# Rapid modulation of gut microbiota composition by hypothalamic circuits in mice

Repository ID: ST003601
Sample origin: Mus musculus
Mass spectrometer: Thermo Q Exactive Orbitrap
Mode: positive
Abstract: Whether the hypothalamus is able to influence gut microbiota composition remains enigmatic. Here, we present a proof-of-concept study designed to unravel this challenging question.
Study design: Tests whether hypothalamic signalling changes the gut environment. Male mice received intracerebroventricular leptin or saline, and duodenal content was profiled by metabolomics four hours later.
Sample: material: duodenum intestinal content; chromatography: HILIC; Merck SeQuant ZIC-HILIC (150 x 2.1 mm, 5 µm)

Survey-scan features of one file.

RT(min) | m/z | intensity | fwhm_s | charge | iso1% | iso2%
5.19 | 200.1072 | 8.9e4 | 20 | - | - | -
5.19 | 716.5228 | 8.0e4 | 33 | 1 | 57 | -
5.19 | 81.0253 | 4.5e4 | 78 | - | - | -
5.19 | 222.1489 | 4.1e4 | 68 | - | - | -
5.19 | 257.1133 | 3.7e4 | 23 | - | - | -
5.24 | 410.2898 | 1.7e6 | 13 | 1 | 25 | -
5.24 | 420.3105 | 3.6e5 | 13 | - | - | -
5.24 | 384.3111 | 3.4e5 | 10 | - | - | -
5.24 | 519.1132 | 3.0e5 | 16 | 1 | 25 | -
5.24 | 60.0811 | 2.3e5 | 52 | - | - | -
5.24 | 306.2789 | 1.4e5 | 72 | 1 | 29 | -
5.24 | 203.1180 | 9.3e4 | 20 | - | - | -
5.24 | 658.4156 | 5.2e4 | 39 | - | - | -
5.30 | 180.1019 | 1.4e6 | 16 | 1 | 10 | -
5.30 | 392.2792 | 1.1e6 | 13 | 1 | 17 | -
5.30 | 124.1121 | 6.5e5 | 20 | 1 | 8 | -
5.30 | 85.0274 | 5.3e5 | 20 | - | - | -
5.30 | 69.0693 | 1.6e5 | 20 | - | - | -
5.30 | 434.2034 | 1.6e5 | 20 | 1 | 26 | -
5.30 | 92.0025 | 1.2e5 | 23 | - | - | -
5.30 | 151.1231 | 1.1e5 | 26 | - | - | -
5.30 | 245.1648 | 1.0e5 | 20 | - | - | -
5.30 | 85.0247 | 1.0e5 | 20 | - | - | -
5.30 | 175.0714 | 6.5e4 | 16 | - | - | -
5.30 | 148.1121 | 4.7e4 | 29 | - | - | -
5.30 | 237.1597 | 4.1e4 | 26 | - | - | -
5.30 | 131.0816 | 3.9e4 | 23 | - | - | -
5.35 | 358.2950 | 9.4e5 | 13 | - | - | -
5.35 | 74.0965 | 8.4e5 | 59 | - | - | -
5.35 | 200.1645 | 5.4e5 | 33 | 1 | 14 | -
5.35 | 60.0447 | 3.9e5 | 16 | - | - | -
5.35 | 170.1176 | 3.4e5 | 20 | - | - | -
5.35 | 240.1957 | 2.4e5 | 20 | - | - | -
5.35 | 236.1643 | 2.2e5 | 20 | - | - | -
5.35 | 358.2702 | 1.7e5 | 23 | - | - | -
5.35 | 156.0590 | 1.6e5 | 23 | - | - | -
5.35 | 390.2645 | 1.2e5 | 10 | - | - | -
5.35 | 380.2796 | 1.2e5 | 23 | - | - | -
5.35 | 222.1852 | 7.6e4 | 13 | - | - | -
5.35 | 218.1289 | 6.8e4 | 23 | - | - | -
5.35 | 390.3213 | 6.3e4 | 16 | - | - | -
5.35 | 264.1263 | 6.0e4 | 13 | - | - | -
5.41 | 442.3162 | 1.7e6 | 13 | - | - | -
5.41 | 444.3320 | 1.6e6 | 10 | - | - | -
5.41 | 356.2793 | 1.1e6 | 10 | - | - | -
5.41 | 366.2637 | 1.1e6 | 13 | 1 | 23 | -
5.41 | 354.2635 | 2.5e5 | 13 | - | - | -
5.41 | 224.1281 | 1.1e5 | 16 | - | - | -
5.41 | 266.1748 | 9.1e4 | 16 | - | - | -
5.41 | 229.1546 | 5.7e4 | 20 | - | - | -
5.41 | 604.2760 | 3.6e4 | 13 | - | - | -
5.46 | 245.1859 | 1.4e6 | 16 | 1 | 12 | -
5.46 | 416.3007 | 1.4e6 | 10 | - | - | -
5.46 | 382.2587 | 1.4e6 | 13 | 1 | 22 | -
5.46 | 438.3213 | 7.0e5 | 13 | 1 | 30 | -
5.46 | 328.2481 | 3.8e5 | 13 | - | - | -
5.46 | 204.1132 | 3.4e5 | 23 | - | - | -
5.46 | 154.1227 | 3.1e5 | 20 | - | - | -
5.46 | 330.2637 | 2.4e5 | 13 | - | - | -
5.46 | 163.1230 | 1.9e5 | 29 | - | - | -
5.46 | 130.1088 | 1.1e5 | 75 | - | - | -
5.46 | 570.3244 | 9.8e4 | 13 | - | - | -
5.46 | 342.2391 | 7.0e4 | 13 | - | - | -
5.46 | 230.1178 | 6.4e4 | 23 | - | - | -
5.46 | 226.1801 | 5.3e4 | 23 | - | - | -
5.46 | 195.1493 | 5.0e4 | 36 | - | - | -
5.46 | 202.1803 | 4.5e4 | 59 | - | - | -
5.46 | 157.0972 | 4.0e4 | 36 | - | - | -
5.51 | 412.3058 | 8.6e5 | 13 | 1 | 27 | -
5.51 | 340.2481 | 6.7e5 | 13 | 1 | 18 | -
5.51 | 114.0914 | 3.2e5 | 49 | - | - | -
5.51 | 442.3529 | 2.8e5 | 16 | 1 | 29 | -
5.51 | 235.1440 | 1.8e5 | 19 | - | - | -
5.51 | 392.2541 | 1.7e5 | 19 | - | - | -
5.51 | 436.3056 | 1.5e5 | 10 | - | - | -
5.51 | 338.2322 | 8.1e4 | 13 | - | - | -
5.51 | 178.1227 | 6.5e4 | 33 | - | - | -
5.51 | 184.1081 | 6.1e4 | 16 | - | - | -
5.51 | 214.1801 | 4.2e4 | 16 | - | - | -
5.51 | 188.1281 | 3.6e4 | 13 | - | - | -
5.57 | 150.0912 | 1.5e6 | 13 | - | - | -
5.57 | 410.2898 | 7.4e5 | 13 | - | - | -
5.57 | 440.3371 | 4.6e5 | 23 | 1 | 30 | -
5.57 | 398.2899 | 3.7e5 | 16 | - | - | -
5.57 | 444.3686 | 2.1e5 | 13 | 1 | 23 | -
5.57 | 137.1074 | 1.8e5 | 36 | - | - | -
5.57 | 299.2328 | 8.4e4 | 13 | - | - | -
5.57 | 354.2272 | 7.6e4 | 10 | - | - | -
5.57 | 193.1337 | 6.4e4 | 36 | - | - | -
5.57 | 111.0918 | 5.0e4 | 32 | - | - | -
5.57 | 135.0917 | 4.9e4 | 33 | - | - | -
5.57 | 95.0635 | 4.4e4 | 49 | - | - | -
5.62 | 82.0481 | 6.2e5 | 58 | - | - | -
5.62 | 535.3225 | 6.0e5 | 23 | - | - | -
5.62 | 312.2167 | 5.8e5 | 13 | 1 | 20 | -
5.62 | 151.0946 | 5.6e5 | 13 | - | - | -
5.62 | 79.0291 | 4.3e5 | 58 | - | - | -
5.62 | 67.0418 | 3.1e5 | 45 | - | - | -
5.62 | 458.3480 | 3.1e5 | 16 | - | - | -
5.62 | 370.2584 | 2.6e5 | 10 | - | - | -
5.62 | 141.1023 | 1.3e5 | 29 | - | - | -
5.62 | 123.0917 | 1.3e5 | 23 | - | - | -
5.62 | 147.1148 | 1.2e5 | 13 | - | - | -
5.62 | 142.1227 | 1.0e5 | 26 | - | - | -
5.62 | 139.1118 | 8.7e4 | 16 | - | - | -
5.62 | 177.1022 | 6.0e4 | 16 | - | - | -
5.62 | 663.3340 | 5.2e4 | 33 | - | - | -
5.62 | 550.3511 | 3.7e4 | 42 | - | - | -
5.62 | 538.2803 | 3.7e4 | 29 | - | - | -
5.68 | 498.3246 | 9.5e5 | 16 | 1 | 29 | -
5.68 | 450.2848 | 8.7e5 | 10 | 1 | 23 | -
5.68 | 123.0554 | 7.1e5 | 39 | - | - | -
5.68 | 83.0580 | 5.0e5 | 56 | - | - | -
5.68 | 277.1580 | 2.5e5 | 13 | - | - | -
5.68 | 86.0963 | 1.5e5 | 23 | - | - | -
5.68 | 158.1176 | 1.3e5 | 13 | - | - | -
5.68 | 515.3516 | 7.1e4 | 16 | 1 | 42 | -
5.68 | 196.1332 | 6.9e4 | 16 | - | - | -
5.68 | 152.0707 | 6.7e4 | 20 | - | - | -
5.68 | 209.1283 | 6.0e4 | 36 | - | - | -
5.68 | 357.2132 | 5.9e4 | 33 | - | - | -
5.68 | 219.0976 | 5.4e4 | 16 | - | - | -
5.68 | 247.0925 | 4.1e4 | 13 | - | - | -
5.73 | 358.2585 | 1.5e6 | 13 | 1 | 22 | -
5.73 | 258.2062 | 1.1e6 | 13 | - | - | -
5.73 | 478.3162 | 5.2e5 | 10 | - | - | -
5.73 | 286.2011 | 4.3e5 | 13 | - | - | -
5.73 | 60.0447 | 4.1e5 | 32 | - | - | -
5.73 | 83.0807 | 2.4e5 | 23 | - | - | -
5.73 | 279.1702 | 1.8e5 | 13 | - | - | -
5.73 | 271.0923 | 1.3e5 | 13 | - | - | -
5.73 | 228.1594 | 9.8e4 | 29 | - | - | -
5.73 | 139.1230 | 8.2e4 | 13 | - | - | -
5.73 | 134.0964 | 7.2e4 | 16 | - | - | -
5.73 | 537.3539 | 7.2e4 | 13 | - | - | -
5.73 | 168.1383 | 6.7e4 | 13 | - | - | -
5.73 | 169.1335 | 5.8e4 | 29 | - | - | -
5.73 | 303.0708 | 4.4e4 | 16 | - | - | -
5.79 | 151.0615 | 1.2e6 | 13 | - | - | -
5.79 | 100.0757 | 1.0e6 | 36 | - | - | -
5.79 | 535.3302 | 9.8e5 | 49 | - | - | -
5.79 | 190.0974 | 9.7e5 | 13 | 1 | 12 | 3
5.79 | 84.0574 | 6.6e5 | 36 | - | - | -
5.79 | 274.2010 | 6.1e5 | 13 | - | - | -
5.79 | 454.3162 | 5.6e5 | 13 | 1 | 25 | -
5.79 | 476.3009 | 4.0e5 | 13 | - | - | -
5.79 | 410.1048 | 3.3e5 | 13 | - | - | -
5.79 | 83.0802 | 2.4e5 | 16 | - | - | -
5.79 | 206.0481 | 1.8e5 | 19 | - | - | -
5.79 | 489.2128 | 1.5e5 | 13 | - | - | -
5.79 | 416.3370 | 1.5e5 | 26 | 1 | 28 | -
5.79 | 523.3378 | 1.5e5 | 16 | - | - | -
5.79 | 356.2428 | 1.3e5 | 19 | - | - | -
5.79 | 181.1335 | 9.0e4 | 32 | - | - | -
5.79 | 145.0972 | 8.9e4 | 10 | - | - | -
5.84 | 428.3005 | 6.2e5 | 16 | 1 | 27 | -
5.84 | 114.1277 | 5.3e5 | 13 | - | - | -
5.84 | 174.1489 | 5.0e5 | 13 | - | - | -
5.84 | 264.1592 | 1.8e5 | 16 | - | - | -
5.84 | 412.2690 | 1.3e5 | 19 | - | - | -
5.84 | 251.0694 | 1.1e5 | 13 | - | - | -
5.84 | 206.1176 | 4.2e4 | 23 | - | - | -
5.89 | 402.2845 | 2.8e5 | 23 | - | - | -
5.89 | 231.1702 | 2.0e5 | 13 | - | - | -
5.89 | 260.1241 | 6.1e4 | 13 | - | - | -
5.89 | 533.3914 | 4.7e4 | 39 | - | - | -
5.89 | 146.0812 | 4.4e4 | 52 | - | - | -
5.89 | 294.1545 | 3.7e4 | 13 | - | - | -
5.95 | 190.0498 | 2.7e5 | 13 | - | - | -
5.95 | 124.0870 | 2.0e5 | 13 | - | - | -
5.95 | 112.1121 | 1.4e5 | 16 | - | - | -
5.95 | 771.3800 | 6.7e4 | 19 | - | - | -
5.95 | 143.1178 | 5.5e4 | 13 | - | - | -
5.95 | 188.1646 | 3.7e4 | 26 | - | - | -
6.00 | 158.1539 | 7.2e5 | 10 | - | - | -
6.00 | 129.1103 | 5.4e5 | 13 | - | - | -
6.00 | 374.2070 | 3.6e5 | 13 | - | - | -
6.00 | 536.3248 | 3.1e5 | 42 | - | - | -
6.00 | 125.1073 | 1.9e5 | 13 | - | - | -
6.00 | 329.3240 | 1.0e5 | 179 | - | - | -
6.00 | 92.0022 | 1.0e5 | 13 | - | - | -
6.00 | 97.0760 | 6.3e4 | 16 | - | - | -
6.00 | 126.0913 | 5.8e4 | 26 | - | - | -
6.00 | 227.1390 | 4.3e4 | 49 | - | - | -
6.00 | 415.2894 | 3.7e4 | 19 | - | - | -
6.05 | 260.1854 | 1.7e6 | 16 | 1 | 14 | -
6.05 | 498.2884 | 9.9e5 | 45 | 1 | 30 | -
6.05 | 149.1073 | 7.1e5 | 13 | 1 | 8 | -
6.05 | 142.1227 | 5.9e5 | 13 | - | - | -
6.05 | 593.3331 | 5.3e5 | 13 | 1 | 40 | -
6.05 | 200.1645 | 4.0e5 | 13 | 1 | 14 | -
6.05 | 180.1018 | 3.9e5 | 10 | - | - | -
6.05 | 426.2842 | 7.5e4 | 23 | - | - | -
6.05 | 314.3052 | 4.8e4 | 19 | - | - | -
6.05 | 136.0757 | 3.7e4 | 29 | - | - | -
6.11 | 282.2788 | 4.5e5 | 10 | - | - | -
6.11 | 144.1383 | 3.7e5 | 13 | - | - | -
6.11 | 286.2737 | 2.8e5 | 13 | - | - | -
6.11 | 330.2383 | 1.6e5 | 10 | - | - | -
6.11 | 280.2632 | 1.1e5 | 19 | - | - | -
6.11 | 316.3205 | 8.1e4 | 19 | - | - | -
6.11 | 145.1084 | 5.3e4 | 23 | - | - | -
6.16 | 519.3098 | 4.1e5 | 13 | - | - | -
6.16 | 205.0819 | 2.1e5 | 16 | - | - | -
6.16 | 263.1422 | 2.0e5 | 10 | - | - | -
6.16 | 645.3019 | 1.8e5 | 13 | - | - | -
6.16 | 83.0392 | 1.6e5 | 16 | - | - | -
6.16 | 288.2895 | 1.6e5 | 16 | - | - | -
6.16 | 457.3381 | 1.4e5 | 13 | - | - | -
6.16 | 342.2385 | 7.0e4 | 13 | - | - | -
6.21 | 146.0964 | 1.1e6 | 10 | - | - | -
6.21 | 496.2725 | 7.5e5 | 13 | 1 | 28 | -
6.21 | 300.1993 | 3.7e5 | 13 | - | - | -
6.21 | 201.1234 | 1.9e5 | 16 | - | - | -
6.21 | 478.2623 | 1.4e5 | 10 | - | - | -
6.21 | 249.1079 | 1.4e5 | 13 | - | - | -
6.21 | 83.0683 | 5.6e4 | 16 | - | - | -
6.21 | 122.0603 | 4.3e4 | 39 | - | - | -
6.27 | 164.0739 | 8.2e5 | 13 | - | - | -
6.27 | 529.2944 | 6.8e5 | 13 | - | - | -
6.27 | 74.0601 | 2.8e5 | 13 | - | - | -
6.27 | 72.0809 | 2.7e5 | 23 | - | - | -
6.27 | 274.1833 | 2.5e5 | 13 | - | - | -
6.27 | 443.3230 | 2.2e5 | 10 | - | - | -
6.27 | 364.2226 | 6.8e4 | 13 | - | - | -
6.27 | 185.1649 | 5.9e4 | 36 | - | - | -
6.27 | 133.0608 | 4.2e4 | 13 | - | - | -
6.32 | 151.0614 | 1.4e6 | 32 | - | - | -
6.32 | 130.1590 | 1.3e6 | 10 | 1 | 8 | -
6.32 | 82.0481 | 5.9e5 | 46 | - | - | -
6.32 | 230.1750 | 4.4e5 | 10 | - | - | -
6.32 | 593.3335 | 2.3e5 | 13 | - | - | -
6.32 | 99.0917 | 1.8e5 | 13 | - | - | -
6.32 | 135.0917 | 1.7e5 | 16 | - | - | -
6.32 | 246.1083 | 1.5e5 | 13 | - | - | -
6.32 | 574.3142 | 1.4e5 | 10 | - | - | -
6.32 | 216.1595 | 1.0e5 | 16 | - | - | -
6.32 | 172.1332 | 9.7e4 | 23 | - | - | -
6.32 | 84.0443 | 9.3e4 | 29 | - | - | -
6.32 | 155.1179 | 5.5e4 | 131 | - | - | -
6.38 | 166.0724 | 8.7e5 | 13 | - | - | -
6.38 | 174.1238 | 6.4e5 | 13 | - | - | -
6.38 | 160.1332 | 5.3e5 | 13 | - | - | -
6.38 | 83.0402 | 3.7e5 | 39 | - | - | -
6.38 | 142.0863 | 3.7e5 | 20 | - | - | -
6.38 | 696.4162 | 3.3e5 | 13 | 1 | 40 | -
6.38 | 142.1225 | 2.2e5 | 13 | - | - | -
6.38 | 346.2044 | 1.9e5 | 13 | - | - | -
6.38 | 302.2071 | 1.8e5 | 16 | - | - | -
6.38 | 130.1224 | 1.5e5 | 13 | - | - | -
6.38 | 81.0473 | 9.8e4 | 49 | - | - | -
6.38 | 103.9552 | 7.4e4 | 16 | - | - | -
6.38 | 179.1178 | 6.1e4 | 32 | - | - | -
6.38 | 156.1020 | 6.0e4 | 16 | - | - | -
6.38 | 153.1022 | 5.4e4 | 49 | - | - | -
6.38 | 132.1383 | 5.1e4 | 13 | - | - | -
6.38 | 267.1718 | 4.6e4 | 20 | - | - | -
6.38 | 213.1235 | 4.5e4 | 16 | - | - | -
6.43 | 203.1390 | 7.0e5 | 13 | 1 | 11 | -
6.43 | 100.1120 | 6.5e5 | 13 | - | - | -
6.43 | 218.1134 | 3.9e5 | 13 | - | - | -
6.43 | 251.1389 | 3.2e5 | 13 | - | - | -
6.43 | 316.2228 | 2.5e5 | 13 | - | - | -
6.43 | 83.0799 | 2.3e5 | 20 | 1 | 12 | -
6.43 | 458.3472 | 1.4e5 | 20 | - | - | -
6.43 | 804.5896 | 1.2e5 | 13 | - | - | -
6.43 | 201.0869 | 1.2e5 | 10 | - | - | -
6.43 | 118.1226 | 1.1e5 | 16 | - | - | -
6.49 | 752.5582 | 1.8e6 | 16 | 1 | 48 | -
6.49 | 442.3526 | 1.7e6 | 20 | - | - | -
6.49 | 130.1226 | 1.5e6 | 10 | 1 | 7 | -
6.49 | 151.0614 | 1.2e6 | 20 | - | - | -
6.49 | 400.2690 | 9.0e5 | 13 | 1 | 24 | -
6.49 | 60.0447 | 7.6e5 | 36 | 1 | 5 | -
6.49 | 780.5885 | 4.0e5 | 16 | 1 | 53 | -
6.49 | 83.0405 | 3.5e5 | 23 | - | - | -
6.49 | 774.5424 | 3.3e5 | 13 | 1 | 48 | -
6.49 | 342.2271 | 3.2e5 | 10 | - | - | -
6.49 | 184.0638 | 2.9e5 | 16 | - | - | -
6.49 | 455.3223 | 2.8e5 | 20 | 1 | 20 | -
6.49 | 412.2688 | 2.5e5 | 10 | - | - | -
6.49 | 330.2273 | 1.5e5 | 16 | - | - | -
6.49 | 165.1023 | 1.5e5 | 26 | - | - | -
6.49 | 424.2689 | 1.2e5 | 13 | - | - | -
6.54 | 416.3366 | 1.7e6 | 10 | - | - | -
6.54 | 440.3368 | 1.4e6 | 10 | 1 | 28 | -
6.54 | 444.3682 | 1.2e6 | 13 | - | - | -
6.54 | 128.1069 | 1.2e6 | 20 | - | - | -
6.54 | 790.5375 | 5.0e5 | 13 | 1 | 54 | -
6.54 | 414.3212 | 4.0e5 | 13 | - | - | -
6.54 | 83.0807 | 3.7e5 | 20 | 1 | 7 | -
6.54 | 398.2895 | 2.4e5 | 13 | - | - | -
6.54 | 398.2536 | 2.1e5 | 10 | - | - | -
6.54 | 378.2382 | 1.9e5 | 20 | - | - | -
6.54 | 144.1018 | 1.7e5 | 16 | - | - | -
6.54 | 150.0773 | 1.1e5 | 13 | - | - | -
6.54 | 806.6027 | 1.0e5 | 20 | - | - | -
6.54 | 568.4060 | 9.9e4 | 13 | - | - | -
6.54 | 556.4069 | 5.2e4 | 16 | - | - | -
6.54 | 83.0463 | 5.2e4 | 101 | - | - | -
6.54 | 126.0209 | 5.1e4 | 62 | - | - | -
6.54 | 538.2793 | 3.9e4 | 20 | - | - | -
6.60 | 766.5370 | 1.8e6 | 13 | 1 | 51 | -
6.60 | 764.5218 | 1.5e6 | 13 | 1 | 49 | -
6.60 | 386.2895 | 5.3e5 | 13 | 1 | 22 | -
6.60 | 384.2738 | 5.0e5 | 16 | 1 | 26 | -
6.60 | 547.3404 | 1.5e5 | 13 | 1 | 35 | -
6.60 | 782.5679 | 1.2e5 | 16 | - | - | -
6.60 | 83.0508 | 1.1e5 | 23 | - | - | -
6.60 | 227.1752 | 7.8e4 | 23 | - | - | -
6.60 | 87.0552 | 4.4e4 | 62 | - | - | -
6.60 | 199.1805 | 4.3e4 | 46 | - | - | -
6.60 | 61.0407 | 4.0e4 | 49 | - | - | -
6.65 | 102.0913 | 1.3e6 | 39 | - | - | -
6.65 | 754.5700 | 4.0e5 | 20 | 1 | 51 | -
6.65 | 388.3051 | 2.9e5 | 16 | - | - | -
6.65 | 728.5579 | 2.4e5 | 13 | 1 | 45 | -
6.65 | 782.6033 | 1.8e5 | 16 | 1 | 45 | -
6.65 | 485.2867 | 1.7e5 | 10 | - | - | -
6.65 | 796.5832 | 1.4e5 | 16 | 1 | 51 | -
6.65 | 61.0286 | 8.0e4 | 36 | - | - | -
6.65 | 167.1178 | 6.7e4 | 16 | - | - | -
6.71 | 700.5267 | 4.4e5 | 13 | 1 | 45 | 25
6.71 | 146.0923 | 2.8e5 | 13 | - | - | -
6.71 | 443.3228 | 2.3e5 | 29 | - | - | -
6.71 | 350.2068 | 1.6e5 | 17 | - | - | -
6.71 | 358.2585 | 7.5e4 | 20 | - | - | -
6.76 | 130.1589 | 7.3e5 | 13 | - | - | -
6.76 | 83.0398 | 3.9e5 | 26 | - | - | -
6.76 | 730.5365 | 2.6e5 | 10 | 1 | 40 | -
6.76 | 170.0810 | 2.5e5 | 20 | - | - | -
6.76 | 758.5679 | 1.3e5 | 16 | 1 | 43 | -
6.82 | 100.0756 | 1.3e6 | 23 | - | - | -
6.82 | 154.0862 | 4.7e5 | 13 | - | - | -
6.82 | 392.2540 | 2.7e5 | 13 | - | - | -
6.82 | 593.3335 | 1.9e5 | 16 | 1 | 42 | -
6.82 | 730.5714 | 8.5e4 | 13 | - | - | -
6.87 | 114.0913 | 1.5e6 | 16 | - | - | -
6.87 | 151.0614 | 1.3e6 | 19 | - | - | -
6.87 | 83.0807 | 4.7e5 | 20 | - | - | -
6.87 | 772.5833 | 3.6e5 | 13 | 1 | 47 | -
6.87 | 120.0807 | 2.6e5 | 13 | - | - | -
6.87 | 489.3066 | 2.0e5 | 16 | - | - | -
6.87 | 876.5574 | 7.1e4 | 20 | - | - | -
6.87 | 233.1508 | 4.4e4 | 16 | - | - | -
6.93 | 455.3223 | 6.5e5 | 13 | - | - | -
6.93 | 345.2576 | 4.6e5 | 13 | - | - | -
6.93 | 880.5901 | 2.8e5 | 16 | 1 | 36 | -
6.93 | 86.0961 | 1.7e5 | 13 | - | - | -
6.93 | 61.0284 | 1.1e5 | 26 | - | - | -
6.93 | 186.1488 | 6.0e4 | 39 | - | - | -
6.98 | 84.0574 | 1.4e6 | 81 | - | - | -
6.98 | 376.2251 | 6.4e5 | 10 | - | - | -
6.98 | 533.3590 | 4.7e5 | 32 | - | - | -
6.98 | 346.2222 | 3.3e5 | 10 | - | - | -
6.98 | 852.5587 | 2.4e5 | 13 | - | - | -
6.98 | 533.3797 | 2.3e5 | 32 | - | - | -
6.98 | 358.2220 | 2.3e5 | 10 | - | - | -
6.98 | 533.6637 | 7.0e4 | 19 | - | - | -
6.98 | 129.0730 | 4.8e4 | 26 | - | - | -
7.03 | 342.2383 | 1.4e6 | 13 | - | - | -
7.03 | 462.2666 | 9.9e5 | 26 | 1 | 33 | -
7.03 | 536.3246 | 7.3e5 | 32 | 1 | 23 | -
7.03 | 83.0405 | 5.0e5 | 62 | - | - | -
7.03 | 429.3068 | 2.2e5 | 13 | 1 | 29 | -
7.03 | 247.1650 | 1.9e5 | 10 | - | - | -
7.03 | 85.0671 | 1.7e5 | 121 | - | - | -
7.03 | 442.3099 | 1.5e5 | 36 | - | - | -
7.03 | 533.3918 | 1.5e5 | 29 | - | - | -
7.03 | 83.0509 | 8.7e4 | 19 | - | - | -
7.03 | 302.1957 | 7.9e4 | 22 | - | - | -
7.03 | 226.6582 | 7.3e4 | 32 | - | - | -
7.03 | 154.0610 | 5.4e4 | 26 | - | - | -
7.08 | 133.3296 | 2.4e5 | 32 | - | - | -
7.08 | 378.2385 | 2.1e5 | 13 | - | - | -
7.08 | 70.0652 | 1.5e5 | 22 | - | - | -
7.08 | 533.6501 | 9.7e4 | 26 | - | - | -
7.08 | 330.2277 | 7.1e4 | 16 | - | - | -
7.14 | 60.0447 | 1.4e6 | 59 | - | - | -
7.14 | 265.1544 | 1.0e6 | 10 | - | - | -
7.14 | 533.3677 | 5.7e5 | 32 | 1 | 28 | -
7.14 | 89.0419 | 2.6e5 | 13 | - | - | -
7.14 | 534.3452 | 2.3e5 | 29 | - | - | -
7.14 | 62.0432 | 2.1e5 | 26 | - | - | -
7.14 | 101.0710 | 2.1e5 | 62 | - | - | -
7.14 | 62.0369 | 2.1e5 | 13 | - | - | -
7.14 | 355.2836 | 1.5e5 | 19 | - | - | -
7.14 | 304.2115 | 1.2e5 | 13 | - | - | -
7.14 | 115.0502 | 1.1e5 | 45 | - | - | -
7.14 | 132.0655 | 8.6e4 | 46 | - | - | -
7.14 | 176.1135 | 3.8e4 | 104 | - | - | -
7.19 | 531.3098 | 1.5e6 | 13 | 1 | 30 | -
7.19 | 550.3506 | 4.6e5 | 13 | - | - | -
7.19 | 86.0959 | 2.9e5 | 16 | - | - | -
7.19 | 369.3512 | 2.5e5 | 26 | - | - | -
7.19 | 113.0345 | 1.8e5 | 32 | - | - | -
7.19 | 514.2828 | 1.7e5 | 23 | - | - | -
7.19 | 372.3106 | 1.3e5 | 29 | - | - | -
7.19 | 93.0448 | 7.4e4 | 82 | - | - | -
7.19 | 83.0740 | 5.7e4 | 55 | - | - | -
